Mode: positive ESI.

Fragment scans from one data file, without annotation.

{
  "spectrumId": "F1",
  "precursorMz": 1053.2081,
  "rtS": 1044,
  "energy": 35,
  "peaks": [[1023.0225, 61], [1022.5212, 100], [1022.0203, 84], [1015.5339, 35], [1015.2000, 37], [1014.0165, 27], [1013.5160, 46], [1013.0154, 37], [982.8446, 42], [982.5107, 74], [982.1772, 83], [981.8437, 46], [965.9795, 25], [890.4361, 50]]
}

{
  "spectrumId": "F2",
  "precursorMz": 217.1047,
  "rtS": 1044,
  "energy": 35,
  "peaks": [[208.0140, 64], [200.1279, 15], [199.1141, 4], [198.1123, 49], [194.9823, 100], [178.2298, 5], [176.9717, 54], [126.0909, 17], [80.9472, 11]]
}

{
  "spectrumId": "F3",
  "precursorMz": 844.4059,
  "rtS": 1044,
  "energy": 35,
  "peaks": [[827.5965, 41], [827.3969, 87], [827.1980, 100], [826.9970, 97], [826.7971, 67], [823.5958, 25], [823.3943, 26], [808.6417, 28], [801.7859, 29], [801.5843, 37], [801.3863, 45], [801.1863, 37], [761.5668, 24], [328.1615, 25]]
}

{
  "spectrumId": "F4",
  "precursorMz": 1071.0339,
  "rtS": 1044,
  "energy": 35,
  "peaks": [[1044.5341, 55], [1044.2004, 90], [1043.8676, 100], [1043.5337, 64], [1006.5040, 32], [1006.0030, 57], [1005.7536, 47], [999.2551, 47], [999.0052, 60], [998.7554, 49], [971.7384, 36], [931.2225, 38], [930.9725, 54], [930.7229, 50]]
}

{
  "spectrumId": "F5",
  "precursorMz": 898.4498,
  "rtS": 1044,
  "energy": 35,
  "peaks": [[849.6729, 7], [849.4223, 18], [849.1721, 34], [848.9221, 51], [848.6721, 48], [848.4220, 25], [831.9129, 14], [831.6626, 34], [831.4125, 66], [831.1628, 100], [830.9135, 99], [830.6636, 51], [815.1638, 7], [814.9133, 7]]
}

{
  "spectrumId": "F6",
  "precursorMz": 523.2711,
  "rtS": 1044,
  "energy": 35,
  "peaks": [[492.4721, 18], [492.2713, 27], [492.0711, 18], [458.2505, 15], [458.0501, 14], [452.8517, 44], [452.6515, 66], [452.4513, 59], [422.1885, 17], [421.1864, 100], [368.6502, 39], [340.1392, 13], [290.1458, 31], [187.0713, 18]]
}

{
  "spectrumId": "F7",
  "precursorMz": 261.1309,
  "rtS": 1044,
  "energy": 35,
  "peaks": [[255.9188, 12], [251.1164, 7], [243.2103, 4], [243.1006, 45], [242.1042, 5], [238.9455, 7], [237.9081, 100], [233.1057, 44], [219.8976, 41], [217.1044, 13]]
}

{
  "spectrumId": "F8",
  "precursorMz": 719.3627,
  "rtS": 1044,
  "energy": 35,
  "peaks": [[679.9395, 13], [679.7393, 25], [679.5392, 50], [679.3390, 69], [679.1383, 67], [678.9381, 38], [665.9346, 6], [665.7324, 13], [665.5321, 33], [665.3317, 62], [665.1314, 100], [664.9309, 93], [664.7307, 54], [272.1600, 9]]
}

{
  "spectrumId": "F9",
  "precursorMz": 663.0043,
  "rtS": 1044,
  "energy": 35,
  "peaks": [[578.7771, 4], [578.2771, 22], [577.7754, 61], [577.2741, 100], [540.2558, 5], [539.9216, 12], [539.5870, 10], [528.2419, 4], [527.7400, 8], [488.5638, 4], [488.2295, 5], [464.2129, 10], [311.1338, 5], [263.1383, 12]]
}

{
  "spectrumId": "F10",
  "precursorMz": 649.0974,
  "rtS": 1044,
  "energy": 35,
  "peaks": [[640.3381, 24], [640.0897, 21], [631.2408, 100], [624.8304, 28], [624.5810, 59], [624.3302, 83], [624.0791, 67], [613.2293, 28], [546.6411, 23], [546.3062, 26], [522.2912, 25], [393.2498, 56], [300.1120, 21], [276.1705, 24]]
}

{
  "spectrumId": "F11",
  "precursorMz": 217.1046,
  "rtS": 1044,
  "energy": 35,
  "peaks": [[208.0141, 9], [199.9878, 14], [194.9826, 12], [190.0035, 6], [189.0910, 4], [176.9719, 100], [155.0702, 4]]
}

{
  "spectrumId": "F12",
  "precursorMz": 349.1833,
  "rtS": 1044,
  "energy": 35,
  "peaks": [[349.1829, 100], [332.1522, 16], [331.1898, 7], [331.1526, 24], [327.1228, 26], [325.8707, 30], [320.9254, 7], [309.1119, 8], [305.1558, 11], [303.1737, 12], [302.9148, 6], [291.1201, 15], [280.8899, 6], [175.0332, 6]]
}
